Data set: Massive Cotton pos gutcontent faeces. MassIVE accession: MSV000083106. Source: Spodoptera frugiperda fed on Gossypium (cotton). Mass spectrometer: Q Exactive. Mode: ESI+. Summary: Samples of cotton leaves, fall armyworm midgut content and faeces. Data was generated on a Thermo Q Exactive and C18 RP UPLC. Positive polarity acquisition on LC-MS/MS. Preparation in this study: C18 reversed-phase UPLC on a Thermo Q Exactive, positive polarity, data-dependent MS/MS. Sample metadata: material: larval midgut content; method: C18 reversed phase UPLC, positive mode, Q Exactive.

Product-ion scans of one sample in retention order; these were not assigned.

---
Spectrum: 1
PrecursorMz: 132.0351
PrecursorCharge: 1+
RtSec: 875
mz: [88.0048,89.0025,78.9996,115.9643,97.0101,98.0078,117.9600,111.0206,79.9972,112.0183]
intensity: [100,64,16,15,15,11,9,9,8,7]

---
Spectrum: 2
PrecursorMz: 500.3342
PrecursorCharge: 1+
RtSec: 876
mz: [60.0451,102.0917,216.0946,216.0817]
intensity: [100,35,11,3]

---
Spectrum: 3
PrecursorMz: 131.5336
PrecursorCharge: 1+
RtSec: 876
mz: [88.0048,78.9996,97.0100,115.9643,111.0206,112.0801,119.9180,112.0748]
intensity: [100,27,19,12,6,4,3,3]

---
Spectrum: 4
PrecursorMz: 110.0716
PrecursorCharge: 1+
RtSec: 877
mz: [77.9994,87.0046,110.0716,68.9941,72.9377,96.0098,90.0090,65.9929]
intensity: [100,90,7,2,2,2,1,1]

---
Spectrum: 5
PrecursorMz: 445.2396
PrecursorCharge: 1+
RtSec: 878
mz: [445.2455,342.2102,360.2209,384.2207,401.2477,383.2365,334.2039,197.7785,168.7971,83.8844]
intensity: [100,73,21,19,13,8,5,3,3,3]

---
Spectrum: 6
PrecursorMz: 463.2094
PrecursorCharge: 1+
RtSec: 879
mz: [419.2204,255.0635,269.0785,242.0561,177.0163,310.1176,350.1501,267.0638,241.0483,156.9908]
intensity: [100,28,23,22,20,18,18,17,16,15]

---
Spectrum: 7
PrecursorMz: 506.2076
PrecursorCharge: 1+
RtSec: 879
mz: [416.2118,357.1739,347.1404,349.1689,331.1582,414.1969,332.1422,100.1127,173.2036,143.9743]
intensity: [100,17,14,12,12,10,7,7,7,7]

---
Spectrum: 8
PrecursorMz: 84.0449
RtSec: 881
mz: [84.0450,56.0502,57.0535,51.0750]
intensity: [100,19,3,1]

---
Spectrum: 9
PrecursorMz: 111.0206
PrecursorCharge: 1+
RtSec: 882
mz: [88.0048,78.9996,97.0100,77.9993,92.9728,90.9629,99.9434]
intensity: [100,30,13,4,3,3,3]

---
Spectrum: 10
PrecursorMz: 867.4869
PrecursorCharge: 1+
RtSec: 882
mz: [419.2203,463.2103,255.0635,269.0793,418.2226,310.1187,350.1500,323.1270,159.0063,242.0558]
intensity: [100,13,12,8,8,7,6,6,6,6]

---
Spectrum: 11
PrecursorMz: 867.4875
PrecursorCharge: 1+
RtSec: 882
mz: [417.2196,350.1774,358.1828,461.2097,332.1673,416.2128,348.1622,399.2085,330.1520,418.2230]
intensity: [100,27,25,24,12,11,9,7,7,6]

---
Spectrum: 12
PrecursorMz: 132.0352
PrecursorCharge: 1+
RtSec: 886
mz: [88.0048,89.0025,78.9996,115.9644,79.9972,97.0101,98.0076,117.9597,112.0182,111.0207]
intensity: [100,61,16,13,12,10,9,8,8,7]

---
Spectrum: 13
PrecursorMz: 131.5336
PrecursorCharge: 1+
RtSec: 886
mz: [88.0048,78.9996,115.9644,111.0208,97.0100,79.0186,61.9118,69.9942]
intensity: [100,26,15,7,6,3,2,2]

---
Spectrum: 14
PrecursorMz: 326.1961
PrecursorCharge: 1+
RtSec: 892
mz: [303.1806,171.0139,237.0974,153.0034,221.1023,219.0867,137.0086,285.1699,155.0191,261.8945]
intensity: [100,75,64,39,30,20,19,15,15,9]

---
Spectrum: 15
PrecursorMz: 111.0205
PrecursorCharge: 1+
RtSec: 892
mz: [88.0048,78.9995,97.0100,87.0046,77.9994,70.0658,100.0117,91.0064,111.0210,69.0453]
intensity: [100,19,7,5,3,2,2,1,1,1]

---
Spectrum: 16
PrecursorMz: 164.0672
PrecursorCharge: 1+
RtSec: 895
mz: [100.0248,82.0144,118.0351,123.0406,141.0509,146.0633,113.9638,140.9723,135.0185,120.9923]
intensity: [100,47,28,22,9,7,4,3,2,2]

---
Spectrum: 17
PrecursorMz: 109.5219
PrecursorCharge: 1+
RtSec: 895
mz: [77.9994,87.0046,77.0017,68.9941,72.9377,86.0070,89.0086,107.1223,76.0691,84.1082]
intensity: [100,85,4,3,3,3,2,1,1,1]

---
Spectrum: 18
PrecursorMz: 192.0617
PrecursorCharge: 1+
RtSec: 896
mz: [128.0195,110.0091,96.9956,151.0353,146.0300,72.0450,78.9852,150.0219,123.9646,100.0247]
intensity: [100,31,26,20,14,11,10,10,9,9]

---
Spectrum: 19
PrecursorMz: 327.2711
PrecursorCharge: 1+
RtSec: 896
mz: [95.0164,327.2710,77.0059,118.0322,309.2606,267.1748,304.1813,95.0858,147.0833,83.0859]
intensity: [100,93,55,16,9,5,5,5,5,4]

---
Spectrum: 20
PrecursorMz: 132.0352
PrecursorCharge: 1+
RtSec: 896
mz: [88.0048,89.0025,78.9995,115.9643,97.0101,79.9973,111.0206,112.0182,100.0143,117.9597]
intensity: [100,65,19,12,12,10,9,8,7,7]

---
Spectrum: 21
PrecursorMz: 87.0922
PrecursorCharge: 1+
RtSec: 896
mz: [87.0922,70.0658,59.0611,80.0330]
intensity: [100,44,5,3]

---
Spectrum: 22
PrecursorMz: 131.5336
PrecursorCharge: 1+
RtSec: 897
mz: [88.0048,78.9995,115.9645,111.0205,97.0099,116.9721,93.0025,53.0489,106.0450,100.0143]
intensity: [100,25,16,8,7,3,3,2,2,2]

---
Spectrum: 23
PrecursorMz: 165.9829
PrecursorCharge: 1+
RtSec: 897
mz: [142.9669,102.0224,165.9831,115.9643,84.0118,120.0809,124.9565,83.9303,125.0383,124.9774]
intensity: [100,20,15,7,7,6,5,4,4,3]

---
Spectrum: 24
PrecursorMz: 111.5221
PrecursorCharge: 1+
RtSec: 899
mz: [88.0048,89.0025,78.9995,97.0099,79.9973,98.0078,70.0657,91.0064,69.0455,61.9984]
intensity: [100,56,21,11,9,7,6,4,2,2]

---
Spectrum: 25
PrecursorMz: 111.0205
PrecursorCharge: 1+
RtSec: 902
mz: [88.0048,78.9996,97.0100,70.0657,51.0544,93.0493,78.8837]
intensity: [100,27,4,4,3,3,3]

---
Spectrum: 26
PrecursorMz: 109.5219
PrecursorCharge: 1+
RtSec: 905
mz: [77.9994,87.0046,72.9377,69.0453,77.0016,68.9940,68.0500,65.9931,89.0089,86.0067]
intensity: [100,94,3,3,2,2,2,2,2,2]

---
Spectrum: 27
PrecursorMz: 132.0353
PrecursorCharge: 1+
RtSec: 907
mz: [88.0048,89.0025,78.9995,115.9644,97.0100,112.0183,79.9973,117.9596,100.0145,98.0078]
intensity: [100,78,25,17,16,12,9,9,7,7]

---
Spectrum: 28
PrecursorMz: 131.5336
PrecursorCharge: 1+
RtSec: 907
mz: [88.0048,78.9996,115.9643,97.0100,111.0205,116.9721,106.0369,103.0696,58.0145,51.0267]
intensity: [100,20,16,11,5,3,2,2,2,2]

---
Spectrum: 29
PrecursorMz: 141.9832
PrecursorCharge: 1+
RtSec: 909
mz: [118.9676,141.9835,59.9308,100.9571,100.0873,128.9632,133.9464,112.0871,111.9015,113.9640]
intensity: [100,20,11,10,6,5,4,4,4,4]

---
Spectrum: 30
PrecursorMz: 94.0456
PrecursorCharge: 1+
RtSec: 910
mz: [71.0298,62.0245,82.0143,80.0350,65.9689,58.9806,75.1085]
intensity: [100,58,4,3,1,1,1]

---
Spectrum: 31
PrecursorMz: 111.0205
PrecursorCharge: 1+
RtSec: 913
mz: [88.0048,78.9995,77.9993,97.0100,61.9928,53.0192]
intensity: [100,29,8,6,3,3]

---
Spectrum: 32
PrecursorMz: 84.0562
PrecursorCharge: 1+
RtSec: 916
mz: [56.0502,84.0561,57.0536,57.0341,62.9192]
intensity: [100,84,33,5,4]

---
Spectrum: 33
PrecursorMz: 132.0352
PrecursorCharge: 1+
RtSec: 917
mz: [88.0048,89.0025,78.9995,111.0206,97.0100,115.9646,112.0183,98.0077,117.9598,79.9973]
intensity: [100,73,18,15,13,12,12,10,10,9]

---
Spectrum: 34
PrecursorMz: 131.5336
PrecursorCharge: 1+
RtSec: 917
mz: [88.0048,78.9995,115.9644,97.0099,111.0205,100.0143,69.9942,100.9149]
intensity: [100,26,18,17,7,3,3,2]

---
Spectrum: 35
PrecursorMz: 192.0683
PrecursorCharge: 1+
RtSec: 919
mz: [192.0688,128.0195,96.9956,110.0089,151.0354,72.0450,146.0302,150.0219,78.9852,123.9645]
intensity: [100,90,29,28,19,11,10,9,8,7]

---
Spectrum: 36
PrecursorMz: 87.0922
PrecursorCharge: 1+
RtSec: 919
mz: [87.0922,70.0658,59.0610,60.0451,58.0829]
intensity: [100,56,3,1,1]

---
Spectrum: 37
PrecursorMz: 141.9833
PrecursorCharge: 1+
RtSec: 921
mz: [118.9676,141.9835,59.9309,100.9572,100.0508,100.0873,77.1098,101.9564,100.9889,82.9673]
intensity: [100,22,13,10,6,5,5,5,5,4]

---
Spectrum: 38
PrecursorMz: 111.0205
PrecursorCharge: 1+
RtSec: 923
mz: [88.0048,78.9995,97.0100,87.0046,91.0062,70.0658,77.9993,111.0207,55.0408]
intensity: [100,21,11,4,4,4,3,2,1]

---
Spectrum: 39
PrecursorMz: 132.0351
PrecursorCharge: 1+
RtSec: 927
mz: [88.0048,89.0025,112.0184,79.9974,97.0100,115.9643,98.0077,111.0207,78.9995,100.0144]
intensity: [100,79,17,15,14,14,14,14,13,8]

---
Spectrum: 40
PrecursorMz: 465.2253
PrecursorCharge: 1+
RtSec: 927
mz: [421.2358,255.0636,269.0796,323.1260,177.0173,241.0483,309.1108,242.0558,159.0063,283.0956]
intensity: [100,23,18,16,15,14,13,13,12,12]

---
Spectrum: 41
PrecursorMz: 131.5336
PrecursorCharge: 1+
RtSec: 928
mz: [88.0048,78.9995,115.9646,111.0206,97.0099,116.9723,100.0141,107.0682,56.0866,120.9467]
intensity: [100,28,13,11,11,4,3,3,3,3]

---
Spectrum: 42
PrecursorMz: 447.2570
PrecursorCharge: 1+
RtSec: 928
mz: [447.2603,344.2255,362.2368,386.2367,403.2620,385.2519,365.2352,51.0702,83.0521,142.9512]
intensity: [100,48,40,22,11,8,6,6,5,5]

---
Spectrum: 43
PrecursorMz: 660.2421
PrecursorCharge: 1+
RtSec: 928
mz: [557.2397,525.2138,601.2289,660.2425,555.2258,442.1996,443.2073,428.1833,414.1681,573.2339]
intensity: [100,36,22,20,10,3,3,3,2,2]

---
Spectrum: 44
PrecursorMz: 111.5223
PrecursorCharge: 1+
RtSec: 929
mz: [88.0048,89.0025,78.9996,70.0658,97.0102,79.9973,91.0065,98.0079,95.0610,100.0116]
intensity: [100,68,19,17,15,10,6,6,4,3]

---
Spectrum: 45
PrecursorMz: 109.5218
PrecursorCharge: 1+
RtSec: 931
mz: [77.9994,87.0046,69.0453,72.9379,74.9982,68.0502,89.0090,68.9942,77.0017,86.0070]
intensity: [100,91,3,3,3,2,2,2,2,2]

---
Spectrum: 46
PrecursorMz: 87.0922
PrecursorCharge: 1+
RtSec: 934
mz: [87.0922,70.0658,59.0611,60.0449,69.8815]
intensity: [100,50,2,1,1]

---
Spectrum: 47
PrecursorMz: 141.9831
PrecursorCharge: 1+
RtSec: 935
mz: [118.9676,100.9570,141.9834,59.9309,100.0872]
intensity: [100,13,11,8,6]

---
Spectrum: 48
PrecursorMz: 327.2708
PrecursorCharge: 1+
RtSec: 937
mz: [95.0164,327.2712,77.0059,118.0322,309.2610,83.0860,57.0706,97.1015,121.1012,277.2158]
intensity: [100,100,66,18,9,5,5,4,4,4]

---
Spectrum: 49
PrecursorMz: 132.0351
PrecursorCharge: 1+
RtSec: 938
mz: [88.0048,89.0025,78.9996,115.9642,97.0101,111.0206,79.9973,112.0181,117.9598,91.0092]
intensity: [100,63,19,16,14,13,12,11,8,6]

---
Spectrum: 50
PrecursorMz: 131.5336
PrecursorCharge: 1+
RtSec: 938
mz: [88.0048,78.9996,115.9644,97.0099,111.0203,116.9721,65.0025,86.9103]
intensity: [100,22,12,9,9,4,3,2]

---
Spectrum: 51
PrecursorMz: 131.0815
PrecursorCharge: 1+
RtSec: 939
mz: [88.0048,78.9996,115.9645,97.0100,111.0202,116.9719,70.0462]
intensity: [100,35,15,14,9,5,2]

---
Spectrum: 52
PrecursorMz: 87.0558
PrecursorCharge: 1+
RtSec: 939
mz: [70.0658,87.0558,59.0611,53.0393,67.9142]
intensity: [100,24,5,2,2]

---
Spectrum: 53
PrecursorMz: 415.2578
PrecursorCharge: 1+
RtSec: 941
mz: [120.9664,397.2482,415.2578,216.8158,366.3226,227.1434,320.2793,261.2230,85.0051,56.0803]
intensity: [100,83,77,12,6,6,6,5,5,5]

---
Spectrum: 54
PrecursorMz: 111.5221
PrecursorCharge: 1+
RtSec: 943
mz: [88.0048,89.0025,70.0658,78.9996,79.9973,97.0099,91.0064,98.0077,69.9944,71.0609]
intensity: [100,57,21,17,14,10,7,7,3,3]

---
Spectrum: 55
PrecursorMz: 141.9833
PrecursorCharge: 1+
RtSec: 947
mz: [118.9676,141.9835,59.9309,100.9572,124.0870,112.0876,106.0925]
intensity: [100,22,13,12,5,5,4]

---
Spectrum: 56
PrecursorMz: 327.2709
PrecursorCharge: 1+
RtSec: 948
mz: [95.0164,327.2711,77.0059,118.0322,309.2605,97.1016,95.0862,57.0706,69.0705,111.1172]
intensity: [100,82,75,19,5,5,4,4,4,4]

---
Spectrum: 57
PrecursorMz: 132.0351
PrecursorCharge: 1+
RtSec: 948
mz: [88.0048,89.0025,78.9995,97.0099,111.0204,115.9643,112.0183,79.9971,117.9597,98.0076]
intensity: [100,68,18,15,13,12,12,9,8,5]

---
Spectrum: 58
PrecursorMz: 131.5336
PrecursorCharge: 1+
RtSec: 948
mz: [88.0048,78.9996,115.9644,97.0101,111.0204,116.9721]
intensity: [100,23,20,11,7,4]

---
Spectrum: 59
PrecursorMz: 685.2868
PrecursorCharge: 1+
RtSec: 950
mz: [653.2605,622.2416,635.2487,528.2162,549.2136,604.2261,130.0500,594.2448,414.1434,147.0770]
intensity: [100,14,12,7,6,5,5,4,4,4]

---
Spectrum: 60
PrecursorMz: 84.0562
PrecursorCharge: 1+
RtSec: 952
mz: [84.0562,56.0502,57.0536,59.9479]
intensity: [100,90,60,4]
